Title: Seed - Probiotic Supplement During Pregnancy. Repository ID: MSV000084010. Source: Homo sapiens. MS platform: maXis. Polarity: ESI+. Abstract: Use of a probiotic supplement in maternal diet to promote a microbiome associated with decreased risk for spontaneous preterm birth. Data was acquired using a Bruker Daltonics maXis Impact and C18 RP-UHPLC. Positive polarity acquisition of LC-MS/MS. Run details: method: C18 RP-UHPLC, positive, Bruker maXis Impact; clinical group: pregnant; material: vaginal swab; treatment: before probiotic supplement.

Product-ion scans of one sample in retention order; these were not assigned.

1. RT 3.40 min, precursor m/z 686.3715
516.2964: 0.086, 515.2906: 0.269, 514.2871: 1.000, 384.1934: 0.110, 383.1966: 0.312, 327.1710: 0.108, 268.1672: 0.398, 247.1301: 0.168, 240.1722: 0.289, 155.0840: 0.292

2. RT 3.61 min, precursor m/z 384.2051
384.2090: 1.000, 383.1964: 0.103

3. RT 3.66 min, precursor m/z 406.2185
406.2171: 1.000, 403.2160: 0.041, 389.1932: 0.038, 332.1546: 0.029, 87.0457: 0.033

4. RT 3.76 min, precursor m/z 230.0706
197.0131: 0.153, 179.0027: 0.628, 161.9956: 0.097, 160.9917: 1.000, 149.0609: 0.273, 147.9837: 0.159, 145.0194: 0.078, 105.0343: 0.723, 100.9914: 0.065, 77.0405: 0.072

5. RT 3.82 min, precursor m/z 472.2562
472.2555: 1.000, 470.2472: 0.018, 469.2444: 0.062, 233.0777: 0.021, 177.1112: 0.013, 174.0721: 0.014, 133.0853: 0.017, 89.0602: 0.018

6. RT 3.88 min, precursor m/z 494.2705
494.2694: 1.000, 491.7650: 0.018, 491.2686: 0.022, 257.1926: 0.019, 133.0885: 0.015, 89.0629: 0.025

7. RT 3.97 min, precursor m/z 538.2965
538.2968: 1.000, 536.2899: 0.015, 535.7834: 0.017, 523.2714: 0.015, 133.0838: 0.015

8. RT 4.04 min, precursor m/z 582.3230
582.3221: 1.000, 580.3212: 0.013, 579.3041: 0.012, 144.0758: 0.013, 129.1027: 0.014

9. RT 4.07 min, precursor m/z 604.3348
604.3348: 1.000, 601.3130: 0.011, 601.2664: 0.011, 410.1369: 0.016, 395.1731: 0.009, 262.9212: 0.010, 177.1130: 0.014, 89.0606: 0.010

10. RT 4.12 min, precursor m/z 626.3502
626.3487: 0.149, 624.0336: 0.278, 623.0319: 1.000, 622.0302: 0.042, 559.0208: 0.041, 541.0079: 0.110

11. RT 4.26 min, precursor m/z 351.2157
351.2133: 1.000, 349.2004: 0.074, 349.1637: 0.182, 334.2103: 0.027, 333.2036: 0.027, 217.0818: 0.036, 211.0641: 0.025, 182.1287: 0.042

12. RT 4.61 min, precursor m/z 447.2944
447.2942: 1.000, 261.1114: 0.055, 160.9912: 0.053

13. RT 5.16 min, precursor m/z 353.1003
353.0998: 1.000, 351.2148: 0.057, 335.1558: 0.029

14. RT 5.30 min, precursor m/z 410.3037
410.3006: 0.306, 114.0665: 1.000

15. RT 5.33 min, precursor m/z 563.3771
563.3768: 1.000, 561.3450: 0.091

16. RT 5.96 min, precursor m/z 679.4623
679.4608: 1.000, 677.4488: 0.085, 677.3799: 0.035, 365.1382: 0.116, 337.1010: 0.043

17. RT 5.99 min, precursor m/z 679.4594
679.4617: 1.000, 677.4316: 0.057, 366.1399: 0.040, 365.1328: 0.091, 337.1053: 0.079, 163.0730: 0.042

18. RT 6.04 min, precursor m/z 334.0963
267.0547: 0.057, 249.0436: 0.085, 197.0128: 0.141, 179.0024: 0.299, 160.9919: 0.576, 150.0633: 0.089, 149.0603: 1.000, 106.0378: 0.063, 105.0344: 0.804

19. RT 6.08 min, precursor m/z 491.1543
476.1109: 0.173, 475.1069: 0.632, 371.0810: 0.260, 334.0965: 0.876, 267.0553: 0.121, 249.0441: 0.133, 179.0025: 0.164, 160.9919: 0.274, 149.0603: 1.000, 105.0344: 0.749

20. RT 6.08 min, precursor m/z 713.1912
417.0869: 0.165, 401.0805: 0.040, 400.0793: 0.222, 399.0756: 1.000, 371.0817: 0.105, 338.1092: 0.112, 337.1053: 0.247, 149.0604: 0.049

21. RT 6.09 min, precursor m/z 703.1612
409.0564: 0.224, 408.0603: 0.157, 407.0579: 0.705, 391.0462: 0.336, 390.0507: 0.167, 389.0472: 1.000, 337.1065: 0.067, 267.0566: 0.067, 249.0450: 0.076, 149.0608: 0.100

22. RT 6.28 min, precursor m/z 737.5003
737.4996: 1.000, 734.3187: 0.052, 674.3041: 0.039, 644.0161: 0.050, 149.8959: 0.033

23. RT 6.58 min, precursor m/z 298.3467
298.3487: 1.000, 240.1019: 0.229, 187.2240: 0.107, 186.2220: 0.408, 184.0747: 0.248, 162.9478: 0.113, 136.9335: 0.136, 125.0028: 0.104, 104.1086: 0.088, 86.0959: 0.071

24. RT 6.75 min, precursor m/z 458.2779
337.2049: 1.000, 319.1912: 0.718

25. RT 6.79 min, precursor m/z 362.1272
243.0987: 0.162, 197.0124: 0.075, 179.0023: 0.190, 164.0799: 0.067, 163.0757: 0.531, 160.9914: 0.344, 106.0371: 0.059, 105.0341: 1.000

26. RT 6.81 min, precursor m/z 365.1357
365.1352: 1.000, 244.0998: 0.005, 243.0993: 0.047, 197.0110: 0.007, 179.0012: 0.016, 164.0783: 0.006, 163.0753: 0.030, 160.9920: 0.023, 106.0381: 0.010, 105.0341: 0.105

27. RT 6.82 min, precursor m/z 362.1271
243.0987: 0.213, 197.0123: 0.091, 179.0012: 0.235, 164.0782: 0.052, 163.0755: 0.518, 160.9911: 0.341, 106.0384: 0.049, 105.0340: 1.000

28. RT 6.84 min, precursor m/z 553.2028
553.2018: 1.000, 551.6522: 0.069, 551.5605: 0.032, 551.3210: 0.125, 550.3192: 0.034, 432.1674: 0.056, 431.1664: 0.170, 365.1391: 0.033, 333.0932: 0.364, 233.0735: 0.037

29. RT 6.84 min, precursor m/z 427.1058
427.1026: 0.333, 381.0976: 0.254, 337.2053: 0.250, 319.1941: 0.224, 305.0702: 0.134, 197.0118: 0.240, 179.0012: 0.525, 163.0748: 0.467, 160.9908: 1.000, 105.0338: 0.657

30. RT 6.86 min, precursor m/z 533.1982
521.1481: 0.157, 504.1396: 0.343, 503.1349: 0.899, 399.1104: 0.335, 381.0993: 0.538, 362.1260: 0.559, 301.1066: 0.284, 163.0756: 1.000, 160.9911: 0.182, 105.0338: 0.859

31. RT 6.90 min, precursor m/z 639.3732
639.3722: 1.000, 637.6996: 0.021, 637.3718: 0.033, 596.0129: 0.021, 595.6796: 0.052, 595.3438: 0.056, 343.2200: 0.039, 338.2080: 0.018, 337.2063: 0.027, 320.2003: 0.024

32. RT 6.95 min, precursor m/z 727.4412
727.4384: 1.000, 724.9281: 0.009, 724.4294: 0.008, 291.2338: 0.010, 247.2085: 0.014, 177.1132: 0.012, 133.0875: 0.033, 124.0822: 0.006, 102.0697: 0.007, 89.0611: 0.015

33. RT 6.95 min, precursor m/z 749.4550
749.4512: 1.000, 747.4438: 0.006, 746.9484: 0.010, 746.4451: 0.013, 291.2343: 0.011, 247.2077: 0.015, 177.1140: 0.011, 133.0872: 0.025, 121.0660: 0.007, 89.0619: 0.010

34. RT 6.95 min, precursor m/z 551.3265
551.3251: 1.000, 549.6558: 0.107, 549.3210: 0.120, 419.2281: 0.018, 247.2109: 0.017, 189.0429: 0.022, 177.1181: 0.022, 133.0875: 0.056, 121.0657: 0.018, 89.0619: 0.018

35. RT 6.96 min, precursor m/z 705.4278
705.4251: 1.000, 702.9175: 0.010, 702.4160: 0.008, 662.3708: 0.005, 291.2353: 0.009, 247.2081: 0.010, 177.1134: 0.012, 133.0876: 0.022, 121.0664: 0.009, 89.0616: 0.008

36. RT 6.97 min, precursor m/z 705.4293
705.4279: 1.000, 703.4218: 0.006, 702.9252: 0.008, 702.4185: 0.009, 291.2357: 0.007, 247.2079: 0.008, 177.1143: 0.006, 133.0877: 0.017, 121.0668: 0.006, 89.0620: 0.009

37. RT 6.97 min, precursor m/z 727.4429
727.4414: 1.000, 725.4365: 0.008, 724.9324: 0.009, 724.4351: 0.011, 661.4002: 0.008, 291.2354: 0.007, 247.2084: 0.008, 177.1125: 0.006, 133.0878: 0.012, 89.0613: 0.009

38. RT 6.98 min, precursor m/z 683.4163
683.4147: 1.000, 680.9085: 0.009, 680.4052: 0.010, 640.3590: 0.006, 291.2352: 0.006, 247.2080: 0.008, 177.1149: 0.006, 133.0877: 0.016, 89.0614: 0.008

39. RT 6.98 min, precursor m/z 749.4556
749.4549: 1.000, 747.4512: 0.009, 746.9420: 0.022, 746.4333: 0.013, 684.4197: 0.013, 683.9194: 0.027, 683.4122: 0.044, 291.2342: 0.015, 133.0884: 0.027, 89.0609: 0.010

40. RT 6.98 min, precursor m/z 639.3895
639.3879: 1.000, 636.8835: 0.010, 636.3780: 0.013, 596.3342: 0.007, 291.2336: 0.007, 247.2089: 0.009, 177.1130: 0.009, 133.0878: 0.019, 121.0666: 0.008, 89.0611: 0.013

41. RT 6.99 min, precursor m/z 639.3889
639.3880: 1.000, 637.3823: 0.007, 636.8826: 0.008, 636.3802: 0.015, 596.3355: 0.006, 247.2087: 0.007, 133.0878: 0.014, 121.0664: 0.009, 89.0617: 0.008

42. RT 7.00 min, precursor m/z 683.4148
683.4147: 1.000, 680.9066: 0.009, 680.4025: 0.014, 617.8761: 0.007, 617.3732: 0.008, 165.0923: 0.006, 144.0795: 0.006, 133.0887: 0.015, 121.0689: 0.005, 89.0608: 0.008

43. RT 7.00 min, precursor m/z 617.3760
617.3747: 1.000, 614.8674: 0.015, 614.3644: 0.015, 558.0219: 0.018, 540.0118: 0.044, 477.9981: 0.014, 476.0017: 0.010, 455.9900: 0.010, 393.9748: 0.011, 133.0879: 0.012

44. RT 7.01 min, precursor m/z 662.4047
662.4029: 1.000, 659.3947: 0.030, 658.8892: 0.020, 595.8655: 0.020, 595.3633: 0.022, 133.0880: 0.019, 89.0615: 0.023

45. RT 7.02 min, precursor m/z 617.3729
617.3717: 1.000, 614.3628: 0.022, 558.0180: 0.038, 540.0098: 0.116, 477.9937: 0.038, 475.9951: 0.035, 455.9906: 0.029, 415.9739: 0.016, 413.9792: 0.017, 393.9716: 0.026

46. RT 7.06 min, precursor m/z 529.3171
529.3167: 1.000, 527.3264: 0.012, 526.8087: 0.030, 526.3130: 0.019, 495.2571: 0.009, 341.3048: 0.018, 177.1163: 0.010, 155.0125: 0.010, 133.0853: 0.016, 121.0645: 0.012

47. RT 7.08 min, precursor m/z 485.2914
485.2892: 1.000, 483.3058: 0.036, 482.7767: 0.062, 482.2789: 0.049, 419.2222: 0.024, 341.3046: 0.073, 247.2065: 0.021, 147.0837: 0.029, 121.0643: 0.053, 89.0609: 0.032

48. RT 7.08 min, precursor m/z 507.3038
507.3047: 1.000, 505.3032: 0.041, 504.7988: 0.043, 461.2638: 0.029, 375.1997: 0.038, 331.1701: 0.030, 121.0641: 0.043, 91.0548: 0.024

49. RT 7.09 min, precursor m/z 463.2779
463.2781: 1.000, 460.7703: 0.056, 460.2726: 0.078, 177.1116: 0.061, 102.0667: 0.054

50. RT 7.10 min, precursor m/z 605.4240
605.4237: 1.000, 602.8442: 0.006, 573.8391: 0.006, 573.3393: 0.008

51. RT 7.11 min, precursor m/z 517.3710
517.3716: 1.000, 516.3192: 0.006

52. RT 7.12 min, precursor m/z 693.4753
693.4755: 1.000, 691.9182: 0.019, 691.4182: 0.044, 690.9183: 0.086, 690.4167: 0.127, 661.3868: 0.007, 379.1557: 0.019, 337.1034: 0.006, 261.2199: 0.007, 177.1130: 0.013

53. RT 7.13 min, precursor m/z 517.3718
517.3718: 1.000

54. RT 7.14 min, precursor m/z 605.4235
605.4238: 1.000, 603.3607: 0.005, 602.8632: 0.013, 602.3520: 0.007, 602.2080: 0.010, 573.3395: 0.008, 177.1117: 0.006, 121.0650: 0.006

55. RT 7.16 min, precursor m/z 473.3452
473.3455: 1.000, 133.0875: 0.008

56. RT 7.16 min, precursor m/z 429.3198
429.3190: 1.000, 133.0855: 0.007

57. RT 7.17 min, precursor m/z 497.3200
497.3190: 1.000, 495.3096: 0.022, 494.8094: 0.020, 494.3145: 0.016, 397.1703: 0.010, 385.1770: 0.011, 277.0945: 0.008, 233.0709: 0.010, 133.0868: 0.017, 89.0605: 0.014

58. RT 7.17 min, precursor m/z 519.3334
519.3320: 0.973, 517.3718: 1.000

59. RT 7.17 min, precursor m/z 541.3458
541.3450: 1.000, 539.3447: 0.008, 538.8380: 0.009, 538.3381: 0.018, 277.0996: 0.005, 177.1100: 0.008, 144.0830: 0.008, 133.0865: 0.017, 89.0612: 0.019

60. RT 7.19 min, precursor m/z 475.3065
475.3061: 0.896, 473.3450: 1.000
